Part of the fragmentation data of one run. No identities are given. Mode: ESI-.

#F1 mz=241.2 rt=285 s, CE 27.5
Peak | m/z | Height
:--- | :--- | :---
1 | 99.1 | 4
2 | 113.0 | 3
3 | 116.1 | 3
4 | 123.1 | 3
5 | 127.1 | 3
6 | 141.1 | 60
7 | 142.2 | 4
8 | 143.1 | 3
9 | 185.1 | 5
10 | 195.1 | 6
11 | 196.2 | 6
12 | 197.1 | 10
13 | 209.1 | 5
14 | 222.1 | 6
15 | 223.2 | 100
16 | 224.1 | 19
17 | 225.0 | 8
18 | 241.1 | 3

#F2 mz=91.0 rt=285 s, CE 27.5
Peak | m/z | Height
:--- | :--- | :---
1 | 59.0 | 5
2 | 70.9 | 5
3 | 88.9 | 3
4 | 91.0 | 100

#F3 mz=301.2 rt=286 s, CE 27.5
Peak | m/z | Height
:--- | :--- | :---
1 | 227.1 | 100
2 | 238.3 | 1
3 | 257.2 | 1
4 | 258.2 | 3
5 | 283.1 | 2

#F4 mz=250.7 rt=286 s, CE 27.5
Peak | m/z | Height
:--- | :--- | :---
1 | 136.0 | 5
2 | 179.1 | 57
3 | 181.9 | 16
4 | 189.0 | 39
5 | 193.0 | 16
6 | 194.1 | 10
7 | 205.1 | 31
8 | 206.3 | 65
9 | 207.0 | 100
10 | 208.1 | 9
11 | 219.3 | 7
12 | 221.1 | 8
13 | 224.3 | 13
14 | 227.8 | 6
15 | 233.1 | 36
16 | 234.0 | 7
17 | 235.1 | 12
18 | 236.1 | 13

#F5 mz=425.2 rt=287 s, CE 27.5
Peak | m/z | Height
:--- | :--- | :---
1 | 381.1 | 100
2 | 382.2 | 24
3 | 407.1 | 1

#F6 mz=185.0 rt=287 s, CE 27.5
Peak | m/z | Height
:--- | :--- | :---
1 | 58.9 | 7
2 | 68.9 | 9
3 | 89.1 | 23
4 | 90.1 | 5
5 | 96.8 | 4
6 | 113.1 | 8
7 | 114.9 | 20
8 | 123.2 | 3
9 | 139.0 | 3
10 | 140.4 | 9
11 | 141.1 | 51
12 | 146.1 | 5
13 | 152.0 | 6
14 | 153.0 | 8
15 | 157.1 | 8
16 | 164.0 | 10
17 | 166.8 | 100
18 | 185.1 | 86

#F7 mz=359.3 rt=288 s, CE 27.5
Peak | m/z | Height
:--- | :--- | :---
1 | 163.1 | 2
2 | 164.1 | 2
3 | 189.1 | 2
4 | 203.0 | 7
5 | 204.1 | 2
6 | 217.2 | 5
7 | 271.2 | 7
8 | 272.3 | 2
9 | 281.2 | 6
10 | 282.2 | 2
11 | 295.3 | 2
12 | 297.2 | 100
13 | 298.2 | 17
14 | 315.2 | 64
15 | 316.3 | 15
16 | 323.2 | 4
17 | 341.2 | 37
18 | 342.3 | 9

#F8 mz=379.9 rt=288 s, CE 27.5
Peak | m/z | Height
:--- | :--- | :---
1 | 335.1 | 2
2 | 347.9 | 100

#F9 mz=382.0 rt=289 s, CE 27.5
Peak | m/z | Height
:--- | :--- | :---
1 | 337.3 | 1
2 | 348.9 | 35
3 | 349.9 | 100

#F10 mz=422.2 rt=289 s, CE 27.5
Peak | m/z | Height
:--- | :--- | :---
1 | 124.0 | 20
2 | 150.9 | 4
3 | 203.1 | 6
4 | 231.0 | 2
5 | 232.0 | 15
6 | 233.1 | 1
7 | 256.1 | 25
8 | 257.2 | 3
9 | 314.3 | 1
10 | 316.1 | 100
11 | 317.2 | 16
12 | 377.2 | 1
13 | 392.1 | 2
14 | 394.3 | 1
15 | 404.4 | 1
16 | 405.4 | 1
17 | 406.2 | 3
18 | 407.2 | 2

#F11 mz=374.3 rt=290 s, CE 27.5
Peak | m/z | Height
:--- | :--- | :---
1 | 255.3 | 10
2 | 274.4 | 7
3 | 288.5 | 8
4 | 295.4 | 8
5 | 301.3 | 12
6 | 311.0 | 12
7 | 312.2 | 15
8 | 313.3 | 10
9 | 314.1 | 7
10 | 315.2 | 7
11 | 318.2 | 9
12 | 329.2 | 12
13 | 330.3 | 49
14 | 331.4 | 29
15 | 344.9 | 16
16 | 355.1 | 37
17 | 356.2 | 100
18 | 357.2 | 52

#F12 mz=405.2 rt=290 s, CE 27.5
Peak | m/z | Height
:--- | :--- | :---
1 | 143.0 | 4
2 | 225.2 | 60
3 | 226.2 | 8
4 | 243.2 | 6
5 | 284.4 | 2
6 | 286.2 | 3
7 | 288.1 | 43
8 | 306.3 | 3
9 | 332.2 | 24
10 | 343.2 | 2
11 | 360.3 | 7
12 | 361.2 | 6
13 | 362.3 | 100
14 | 372.0 | 3
15 | 374.3 | 2
16 | 386.4 | 5
17 | 387.3 | 22
18 | 388.3 | 9

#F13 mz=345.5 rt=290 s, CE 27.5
Peak | m/z | Height
:--- | :--- | :---
1 | 253.2 | 2
2 | 271.1 | 7
3 | 280.5 | 50
4 | 281.4 | 100
5 | 282.4 | 59
6 | 283.5 | 8
7 | 300.5 | 2
8 | 301.5 | 1
9 | 313.2 | 3
10 | 324.5 | 14
11 | 325.5 | 30
12 | 326.4 | 17
13 | 327.4 | 4

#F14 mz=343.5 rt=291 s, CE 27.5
Peak | m/z | Height
:--- | :--- | :---
1 | 270.3 | 2
2 | 278.4 | 39
3 | 279.4 | 82
4 | 280.4 | 100
5 | 281.5 | 55
6 | 298.3 | 2
7 | 299.4 | 1
8 | 322.4 | 8
9 | 323.4 | 24
10 | 324.5 | 32
11 | 325.3 | 21

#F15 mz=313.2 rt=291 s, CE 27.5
Peak | m/z | Height
:--- | :--- | :---
1 | 251.3 | 100
2 | 252.2 | 10
3 | 269.3 | 1
4 | 295.2 | 46
5 | 296.2 | 5

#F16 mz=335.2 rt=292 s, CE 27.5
Peak | m/z | Height
:--- | :--- | :---
1 | 233.2 | 2
2 | 259.1 | 2
3 | 261.3 | 4
4 | 267.3 | 2
5 | 270.5 | 2
6 | 271.4 | 2
7 | 273.3 | 2
8 | 285.2 | 7
9 | 287.2 | 100
10 | 288.3 | 24
11 | 289.2 | 49
12 | 290.2 | 11
13 | 295.0 | 4
14 | 306.6 | 2
15 | 307.3 | 5
16 | 315.2 | 3
17 | 316.3 | 2
18 | 317.2 | 8

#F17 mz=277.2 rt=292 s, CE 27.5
Peak | m/z | Height
:--- | :--- | :---
1 | 205.1 | 45
2 | 206.2 | 5
3 | 221.1 | 6
4 | 233.2 | 100
5 | 234.1 | 15

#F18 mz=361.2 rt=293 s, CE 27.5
Peak | m/z | Height
:--- | :--- | :---
1 | 297.2 | 2
2 | 299.3 | 100
3 | 300.3 | 19
4 | 317.2 | 23
5 | 318.4 | 4
6 | 325.3 | 4
7 | 343.2 | 45
8 | 344.2 | 8

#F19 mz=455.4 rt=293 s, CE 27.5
Peak | m/z | Height
:--- | :--- | :---
1 | 279.3 | 9
2 | 323.3 | 18
3 | 336.3 | 100
4 | 337.4 | 25
5 | 340.4 | 61
6 | 341.3 | 17
7 | 367.4 | 5
8 | 368.4 | 5
9 | 380.3 | 90
10 | 381.4 | 30
11 | 393.4 | 79
12 | 394.4 | 25
13 | 398.3 | 9
14 | 410.7 | 5
15 | 411.4 | 72
16 | 412.4 | 17
17 | 437.4 | 42
18 | 438.3 | 10

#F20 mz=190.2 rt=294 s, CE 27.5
Peak | m/z | Height
:--- | :--- | :---
1 | 189.3 | 8
2 | 190.2 | 100

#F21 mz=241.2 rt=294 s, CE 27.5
Peak | m/z | Height
:--- | :--- | :---
1 | 83.0 | 3
2 | 85.1 | 2
3 | 111.0 | 6
4 | 128.9 | 100
5 | 184.2 | 1
6 | 195.1 | 5
7 | 197.2 | 4
8 | 205.1 | 1
9 | 221.1 | 3
10 | 223.1 | 76
11 | 224.3 | 2

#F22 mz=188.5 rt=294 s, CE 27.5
Peak | m/z | Height
:--- | :--- | :---
1 | 124.9 | 1
2 | 127.0 | 1
3 | 127.8 | 1
4 | 141.1 | 1
5 | 168.5 | 1
6 | 169.3 | 9
7 | 170.3 | 2
8 | 188.2 | 100

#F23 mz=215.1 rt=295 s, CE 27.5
Peak | m/z | Height
:--- | :--- | :---
1 | 169.1 | 36
2 | 170.2 | 1
3 | 171.2 | 3
4 | 179.0 | 7
5 | 195.1 | 6
6 | 197.1 | 100
7 | 198.1 | 4
8 | 215.0 | 1

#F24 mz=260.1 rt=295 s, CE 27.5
Peak | m/z | Height
:--- | :--- | :---
1 | 133.0 | 16
2 | 134.0 | 1
3 | 147.0 | 3
4 | 159.8 | 3
5 | 203.1 | 2
6 | 216.0 | 4
7 | 217.1 | 2
8 | 232.0 | 100
9 | 233.1 | 15

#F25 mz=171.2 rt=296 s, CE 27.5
Peak | m/z | Height
:--- | :--- | :---
1 | 127.0 | 2
2 | 153.1 | 1
3 | 171.0 | 100

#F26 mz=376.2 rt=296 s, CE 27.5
Peak | m/z | Height
:--- | :--- | :---
1 | 233.8 | 13
2 | 298.5 | 9
3 | 299.3 | 9
4 | 301.4 | 13
5 | 310.8 | 11
6 | 314.2 | 49
7 | 315.4 | 6
8 | 330.1 | 7
9 | 331.2 | 17
10 | 332.2 | 11
11 | 343.1 | 63
12 | 344.2 | 20
13 | 345.3 | 9
14 | 357.3 | 39
15 | 358.2 | 100
16 | 359.4 | 48
17 | 360.3 | 17
18 | 361.4 | 8

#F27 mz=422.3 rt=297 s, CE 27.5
Peak | m/z | Height
:--- | :--- | :---
1 | 123.9 | 46
2 | 151.0 | 4
3 | 202.9 | 25
4 | 229.0 | 4
5 | 231.1 | 3
6 | 232.0 | 27
7 | 256.1 | 29
8 | 257.1 | 4
9 | 314.2 | 7
10 | 316.1 | 100
11 | 317.2 | 15
12 | 390.1 | 7
13 | 392.2 | 4
14 | 394.3 | 3
15 | 404.3 | 4
16 | 405.2 | 3
17 | 406.3 | 5
18 | 407.1 | 4

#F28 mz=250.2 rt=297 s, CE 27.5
Peak | m/z | Height
:--- | :--- | :---
1 | 137.0 | 12
2 | 179.1 | 5
3 | 185.3 | 7
4 | 194.2 | 3
5 | 205.1 | 23
6 | 206.0 | 4
7 | 207.3 | 5
8 | 209.2 | 3
9 | 220.1 | 41
10 | 221.0 | 9
11 | 227.8 | 4
12 | 231.0 | 7
13 | 232.3 | 3
14 | 233.6 | 5
15 | 234.4 | 11
16 | 235.1 | 100
17 | 236.2 | 14
18 | 250.2 | 96

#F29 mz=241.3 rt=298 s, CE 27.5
Peak | m/z | Height
:--- | :--- | :---
1 | 113.0 | 28
2 | 127.0 | 100
3 | 128.0 | 7
4 | 129.0 | 8
5 | 143.1 | 3
6 | 167.1 | 5
7 | 176.9 | 6
8 | 179.2 | 2
9 | 181.1 | 2
10 | 183.9 | 16
11 | 184.6 | 10
12 | 195.4 | 6
13 | 196.2 | 2
14 | 197.1 | 12
15 | 198.2 | 2
16 | 223.1 | 34
17 | 224.2 | 10
18 | 225.1 | 3

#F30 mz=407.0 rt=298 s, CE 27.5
Peak | m/z | Height
:--- | :--- | :---
1 | 123.9 | 1
2 | 167.0 | 100
3 | 222.2 | 1
4 | 319.2 | 4
5 | 362.2 | 4
6 | 363.3 | 3
7 | 375.2 | 1
8 | 388.3 | 2
9 | 389.3 | 2

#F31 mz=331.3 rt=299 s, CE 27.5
Peak | m/z | Height
:--- | :--- | :---
1 | 287.2 | 1
2 | 313.2 | 100
3 | 314.3 | 23
4 | 331.4 | 5

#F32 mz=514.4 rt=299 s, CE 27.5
Peak | m/z | Height
:--- | :--- | :---
1 | 333.2 | 1
2 | 351.2 | 2
3 | 353.4 | 7
4 | 354.3 | 2
5 | 370.3 | 1
6 | 371.4 | 4
7 | 372.7 | 1
8 | 394.4 | 1
9 | 396.4 | 1
10 | 412.4 | 3
11 | 430.3 | 2
12 | 432.4 | 2
13 | 481.1 | 1
14 | 495.2 | 2
15 | 496.3 | 7
16 | 497.3 | 3
17 | 512.5 | 1
18 | 514.3 | 100

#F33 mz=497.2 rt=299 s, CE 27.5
Peak | m/z | Height
:--- | :--- | :---
1 | 171.9 | 28
2 | 172.9 | 12
3 | 261.1 | 1
4 | 341.3 | 3
5 | 353.4 | 1
6 | 417.3 | 100
7 | 418.3 | 29
8 | 433.3 | 1
9 | 452.2 | 1
10 | 453.1 | 1
11 | 479.3 | 6
12 | 480.2 | 2

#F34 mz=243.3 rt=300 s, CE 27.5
Peak | m/z | Height
:--- | :--- | :---
1 | 97.1 | 5
2 | 99.0 | 7
3 | 125.1 | 1
4 | 127.0 | 14
5 | 143.1 | 2
6 | 158.2 | 1
7 | 197.1 | 100
8 | 198.2 | 9
9 | 199.1 | 1
10 | 207.2 | 14
11 | 208.3 | 1
12 | 223.2 | 17
13 | 224.3 | 11
14 | 225.2 | 19
15 | 226.2 | 2
16 | 243.1 | 6

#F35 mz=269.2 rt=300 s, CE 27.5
Peak | m/z | Height
:--- | :--- | :---
1 | 167.1 | 1
2 | 168.1 | 2
3 | 169.0 | 40
4 | 170.2 | 2
5 | 171.1 | 2
6 | 181.1 | 2
7 | 197.2 | 5
8 | 207.3 | 2
9 | 209.2 | 3
10 | 223.1 | 4
11 | 224.2 | 3
12 | 225.2 | 3
13 | 233.2 | 1
14 | 249.2 | 1
15 | 251.1 | 100
16 | 252.1 | 10

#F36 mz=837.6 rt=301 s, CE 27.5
Peak | m/z | Height
:--- | :--- | :---
1 | 289.1 | 1
2 | 343.3 | 3
3 | 345.4 | 2
4 | 353.3 | 1
5 | 391.3 | 1
6 | 407.4 | 100
7 | 408.3 | 19
8 | 409.2 | 11
9 | 410.3 | 2
10 | 411.3 | 30
11 | 412.4 | 6
12 | 429.3 | 45
13 | 430.4 | 9

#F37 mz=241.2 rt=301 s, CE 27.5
Peak | m/z | Height
:--- | :--- | :---
1 | 81.0 | 3
2 | 83.0 | 13
3 | 139.0 | 6
4 | 140.2 | 2
5 | 141.1 | 6
6 | 157.1 | 28
7 | 158.1 | 1
8 | 197.1 | 16
9 | 198.1 | 1
10 | 223.1 | 100
11 | 224.1 | 11

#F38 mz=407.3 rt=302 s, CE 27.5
Peak | m/z | Height
:--- | :--- | :---
1 | 251.3 | 5
2 | 271.2 | 4
3 | 289.2 | 11
4 | 290.3 | 3
5 | 315.2 | 12
6 | 325.2 | 7
7 | 327.3 | 13
8 | 333.2 | 30
9 | 334.2 | 5
10 | 343.2 | 74
11 | 344.3 | 21
12 | 345.3 | 100
13 | 346.3 | 24
14 | 353.3 | 17
15 | 354.3 | 5
16 | 363.1 | 3
17 | 371.3 | 10
18 | 389.4 | 5

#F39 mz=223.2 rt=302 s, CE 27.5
Peak | m/z | Height
:--- | :--- | :---
1 | 96.0 | 14
2 | 98.0 | 3
3 | 123.9 | 13
4 | 141.0 | 100
5 | 179.0 | 1
6 | 195.0 | 7
7 | 205.0 | 7
8 | 223.1 | 2

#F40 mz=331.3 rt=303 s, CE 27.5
Peak | m/z | Height
:--- | :--- | :---
1 | 286.3 | 2
2 | 287.1 | 1
3 | 288.1 | 1
4 | 313.3 | 100
5 | 314.3 | 23
6 | 331.3 | 6

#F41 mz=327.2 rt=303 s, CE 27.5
Peak | m/z | Height
:--- | :--- | :---
1 | 165.1 | 3
2 | 197.1 | 3
3 | 251.3 | 8
4 | 252.3 | 2
5 | 265.2 | 61
6 | 269.3 | 2
7 | 277.2 | 5
8 | 282.3 | 3
9 | 283.1 | 4
10 | 293.4 | 2
11 | 294.6 | 6
12 | 295.2 | 100
13 | 296.3 | 17
14 | 297.2 | 9
15 | 298.2 | 2
16 | 308.4 | 6
17 | 309.2 | 27
18 | 310.2 | 5

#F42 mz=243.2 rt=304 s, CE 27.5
Peak | m/z | Height
:--- | :--- | :---
1 | 83.0 | 2
2 | 84.9 | 4
3 | 141.1 | 14
4 | 157.1 | 2
5 | 197.1 | 100
6 | 198.1 | 8
7 | 199.1 | 5
8 | 207.2 | 8
9 | 223.2 | 8
10 | 225.1 | 13
11 | 226.1 | 1
12 | 243.3 | 1

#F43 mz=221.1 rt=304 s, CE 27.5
Peak | m/z | Height
:--- | :--- | :---
1 | 123.1 | 5
2 | 177.1 | 100
3 | 201.1 | 1
4 | 203.2 | 8

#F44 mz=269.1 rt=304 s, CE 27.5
Peak | m/z | Height
:--- | :--- | :---
1 | 123.0 | 2
2 | 127.1 | 5
3 | 139.0 | 2
4 | 141.1 | 31
5 | 153.1 | 7
6 | 155.0 | 15
7 | 157.0 | 34
8 | 169.2 | 1
9 | 171.1 | 1
10 | 223.1 | 6
11 | 225.2 | 11
12 | 226.3 | 1
13 | 233.2 | 3
14 | 251.2 | 100
15 | 252.2 | 2
16 | 269.3 | 1

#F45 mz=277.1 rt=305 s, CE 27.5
Peak | m/z | Height
:--- | :--- | :---
1 | 205.2 | 61
2 | 233.1 | 100

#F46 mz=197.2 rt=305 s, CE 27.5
Peak | m/z | Height
:--- | :--- | :---
1 | 82.9 | 1
2 | 111.0 | 1
3 | 139.0 | 1
4 | 153.1 | 2
5 | 154.0 | 1
6 | 164.9 | 5
7 | 179.1 | 24
8 | 181.0 | 1
9 | 182.1 | 1
10 | 197.1 | 100

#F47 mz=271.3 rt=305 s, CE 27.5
Peak | m/z | Height
:--- | :--- | :---
1 | 116.1 | 2
2 | 139.4 | 1
3 | 140.2 | 3
4 | 141.2 | 2
5 | 183.2 | 2
6 | 209.3 | 6
7 | 211.2 | 25
8 | 212.3 | 3
9 | 223.2 | 2
10 | 225.2 | 86
11 | 226.2 | 23
12 | 227.2 | 3
13 | 251.1 | 2
14 | 252.2 | 16
15 | 253.2 | 100
16 | 254.2 | 18
17 | 269.3 | 6
18 | 271.2 | 4

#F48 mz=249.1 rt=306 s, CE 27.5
Peak | m/z | Height
:--- | :--- | :---
1 | 205.1 | 100
2 | 206.1 | 10

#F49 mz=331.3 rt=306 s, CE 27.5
Peak | m/z | Height
:--- | :--- | :---
1 | 313.3 | 100
2 | 314.4 | 15
3 | 331.3 | 3

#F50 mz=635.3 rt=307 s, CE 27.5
Peak | m/z | Height
:--- | :--- | :---
1 | 227.1 | 2
2 | 245.0 | 1
3 | 253.3 | 3
4 | 307.1 | 9
5 | 381.1 | 7
6 | 407.2 | 100
7 | 408.3 | 17
8 | 463.2 | 10
9 | 464.2 | 2
10 | 481.3 | 24
11 | 482.3 | 5
12 | 543.2 | 13
13 | 544.3 | 4
14 | 617.7 | 2

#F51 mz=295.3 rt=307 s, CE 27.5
Peak | m/z | Height
:--- | :--- | :---
1 | 179.1 | 6
2 | 183.2 | 12
3 | 185.1 | 51
4 | 186.1 | 6
5 | 195.1 | 8
6 | 197.2 | 10
7 | 207.1 | 40
8 | 209.1 | 14
9 | 231.1 | 5
10 | 235.2 | 23
11 | 236.2 | 5
12 | 250.2 | 5
13 | 251.2 | 21
14 | 252.3 | 5
15 | 276.2 | 7
16 | 277.3 | 100
17 | 278.3 | 19
18 | 292.3 | 4

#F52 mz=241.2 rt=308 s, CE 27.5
Peak | m/z | Height
:--- | :--- | :---
1 | 141.0 | 100

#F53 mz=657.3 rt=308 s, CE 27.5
Peak | m/z | Height
:--- | :--- | :---
1 | 227.0 | 1
2 | 245.1 | 37
3 | 246.1 | 2
4 | 253.1 | 12
5 | 254.2 | 2
6 | 329.0 | 55
7 | 330.0 | 3
8 | 346.9 | 1
9 | 381.1 | 3
10 | 389.4 | 1
11 | 403.0 | 8
12 | 421.0 | 2
13 | 481.2 | 100
14 | 482.4 | 26
15 | 565.2 | 54
16 | 566.3 | 11

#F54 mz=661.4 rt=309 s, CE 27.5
Peak | m/z | Height
:--- | :--- | :---
1 | 227.0 | 2
2 | 245.1 | 1
3 | 279.3 | 5
4 | 280.3 | 2
5 | 307.1 | 9
6 | 381.1 | 4
7 | 431.2 | 1
8 | 433.3 | 100
9 | 434.3 | 16
10 | 489.2 | 10
11 | 490.4 | 2
12 | 507.3 | 22
13 | 508.4 | 6
14 | 569.2 | 14
15 | 570.3 | 4
16 | 587.4 | 1

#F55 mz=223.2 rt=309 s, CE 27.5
Peak | m/z | Height
:--- | :--- | :---
1 | 83.0 | 2
2 | 97.1 | 2
3 | 179.2 | 3
4 | 187.2 | 2
5 | 203.2 | 2
6 | 205.2 | 100
7 | 206.1 | 2
8 | 223.2 | 23

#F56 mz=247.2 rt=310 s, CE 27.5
Peak | m/z | Height
:--- | :--- | :---
1 | 149.0 | 10
2 | 203.1 | 100
3 | 229.1 | 3

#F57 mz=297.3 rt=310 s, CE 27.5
Peak | m/z | Height
:--- | :--- | :---
1 | 169.1 | 22
2 | 170.1 | 2
3 | 179.1 | 3
4 | 183.1 | 2
5 | 185.0 | 50
6 | 186.1 | 4
7 | 197.1 | 15
8 | 198.1 | 2
9 | 223.1 | 1
10 | 237.2 | 3
11 | 251.2 | 9
12 | 252.1 | 3
13 | 253.2 | 2
14 | 261.2 | 2
15 | 277.2 | 2
16 | 278.3 | 4
17 | 279.2 | 100
18 | 280.3 | 15

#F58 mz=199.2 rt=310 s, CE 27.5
Peak | m/z | Height
:--- | :--- | :---
1 | 199.1 | 100

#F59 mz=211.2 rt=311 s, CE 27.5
Peak | m/z | Height
:--- | :--- | :---
1 | 96.9 | 1
2 | 148.2 | 1
3 | 153.0 | 1
4 | 154.0 | 1
5 | 166.1 | 2
6 | 167.1 | 3
7 | 172.2 | 1
8 | 179.1 | 1
9 | 192.0 | 2
10 | 193.2 | 13
11 | 202.0 | 1
12 | 211.1 | 100

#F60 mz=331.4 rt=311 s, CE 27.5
Peak | m/z | Height
:--- | :--- | :---
1 | 153.0 | 2
2 | 199.0 | 1
3 | 279.3 | 7
4 | 280.3 | 1
5 | 313.3 | 100
6 | 314.3 | 23
7 | 331.3 | 5

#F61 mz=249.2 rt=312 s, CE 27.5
Peak | m/z | Height
:--- | :--- | :---
1 | 151.2 | 5
2 | 203.2 | 1
3 | 204.2 | 13
4 | 205.2 | 100
5 | 229.1 | 2
6 | 231.2 | 16
7 | 233.2 | 1
8 | 247.3 | 1

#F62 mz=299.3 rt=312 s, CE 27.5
Peak | m/z | Height
:--- | :--- | :---
1 | 155.1 | 5
2 | 156.1 | 4
3 | 171.1 | 8
4 | 172.1 | 7
5 | 183.0 | 4
6 | 184.2 | 4
7 | 185.1 | 4
8 | 211.2 | 3
9 | 237.2 | 7
10 | 239.2 | 49
11 | 240.3 | 7
12 | 253.2 | 77
13 | 254.2 | 18
14 | 267.2 | 6
15 | 280.3 | 31
16 | 281.3 | 100
17 | 282.3 | 24
18 | 297.2 | 7

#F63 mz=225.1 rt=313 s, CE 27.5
Peak | m/z | Height
:--- | :--- | :---
1 | 83.1 | 1
2 | 207.1 | 9
3 | 208.2 | 1
4 | 225.1 | 100

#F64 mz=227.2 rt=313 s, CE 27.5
Peak | m/z | Height
:--- | :--- | :---
1 | 82.9 | 3
2 | 98.0 | 2
3 | 208.2 | 40
4 | 209.1 | 2
5 | 227.1 | 100

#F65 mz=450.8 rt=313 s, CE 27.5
Peak | m/z | Height
:--- | :--- | :---
1 | 225.2 | 94
2 | 375.8 | 57
3 | 377.3 | 61
4 | 387.5 | 62
5 | 389.3 | 39
6 | 391.3 | 31
7 | 392.4 | 31
8 | 393.2 | 59
9 | 405.3 | 77
10 | 406.5 | 78
11 | 407.4 | 83
12 | 408.7 | 27
13 | 409.5 | 28
14 | 413.5 | 49
15 | 418.3 | 33
16 | 419.4 | 35
17 | 431.3 | 100
18 | 433.4 | 87

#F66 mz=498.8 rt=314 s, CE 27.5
Peak | m/z | Height
:--- | :--- | :---
1 | 225.1 | 54
2 | 226.1 | 17
3 | 249.2 | 100
4 | 250.1 | 38
5 | 251.2 | 12
6 | 302.3 | 9
7 | 397.2 | 8
8 | 418.3 | 8
9 | 425.4 | 22
10 | 426.5 | 12
11 | 428.2 | 10
12 | 437.4 | 7
13 | 441.2 | 7
14 | 454.4 | 7
15 | 455.4 | 6
16 | 461.6 | 7
17 | 479.5 | 9
18 | 481.4 | 24

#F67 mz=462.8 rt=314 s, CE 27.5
Peak | m/z | Height
:--- | :--- | :---
1 | 213.2 | 75
2 | 214.4 | 11
3 | 225.2 | 100
4 | 226.3 | 12
5 | 236.2 | 21
6 | 247.3 | 12
7 | 319.3 | 13
8 | 327.8 | 22
9 | 405.6 | 38
10 | 417.4 | 26
11 | 419.5 | 36
12 | 427.6 | 15
13 | 431.2 | 19
14 | 443.1 | 16
15 | 443.9 | 33
16 | 445.2 | 63
17 | 446.3 | 16
18 | 462.6 | 21

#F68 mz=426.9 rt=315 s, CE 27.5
Peak | m/z | Height
:--- | :--- | :---
1 | 319.3 | 100
2 | 320.2 | 18
3 | 321.3 | 8
4 | 348.5 | 3
5 | 363.5 | 7
6 | 364.5 | 4
7 | 368.3 | 4
8 | 369.2 | 6
9 | 381.3 | 6
10 | 382.3 | 4
11 | 394.0 | 3
12 | 395.2 | 3
13 | 397.4 | 3
14 | 399.4 | 3
15 | 400.4 | 3
16 | 407.3 | 3
17 | 408.6 | 4
18 | 409.4 | 4

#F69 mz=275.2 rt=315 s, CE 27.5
Peak | m/z | Height
:--- | :--- | :---
1 | 177.2 | 14
2 | 231.3 | 100
3 | 257.2 | 7

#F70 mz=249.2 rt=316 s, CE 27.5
Peak | m/z | Height
:--- | :--- | :---
1 | 151.1 | 7
2 | 205.1 | 100
3 | 231.2 | 6

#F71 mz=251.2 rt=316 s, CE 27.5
Peak | m/z | Height
:--- | :--- | :---
1 | 81.2 | 1
2 | 83.0 | 3
3 | 177.1 | 2
4 | 205.6 | 3
5 | 206.3 | 5
6 | 207.3 | 1
7 | 214.9 | 4
8 | 231.1 | 6
9 | 232.5 | 4
10 | 233.2 | 100
11 | 234.2 | 20
12 | 251.2 | 15

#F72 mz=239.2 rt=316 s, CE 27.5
Peak | m/z | Height
:--- | :--- | :---
1 | 84.0 | 1
2 | 97.1 | 1
3 | 111.2 | 2
4 | 182.0 | 1
5 | 203.2 | 2
6 | 221.2 | 22
7 | 222.3 | 2
8 | 239.2 | 100

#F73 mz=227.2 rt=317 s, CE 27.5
Peak | m/z | Height
:--- | :--- | :---
1 | 153.0 | 3
2 | 209.2 | 4
3 | 210.2 | 1
4 | 227.1 | 100

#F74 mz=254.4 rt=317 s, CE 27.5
Peak | m/z | Height
:--- | :--- | :---
1 | 197.2 | 24
2 | 209.1 | 14
3 | 211.1 | 18
4 | 233.3 | 14
5 | 234.5 | 53
6 | 235.5 | 24
7 | 236.2 | 1
8 | 254.5 | 100

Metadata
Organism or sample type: Rattus norvegicus
MS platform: Thermo Q Exactive Orbitrap
Material: brain tissue
Method: negative mode, reversed phase C18-PFP
Sample: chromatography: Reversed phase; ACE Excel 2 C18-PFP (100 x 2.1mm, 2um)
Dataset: Cocaine administration and withdrawal
Accession: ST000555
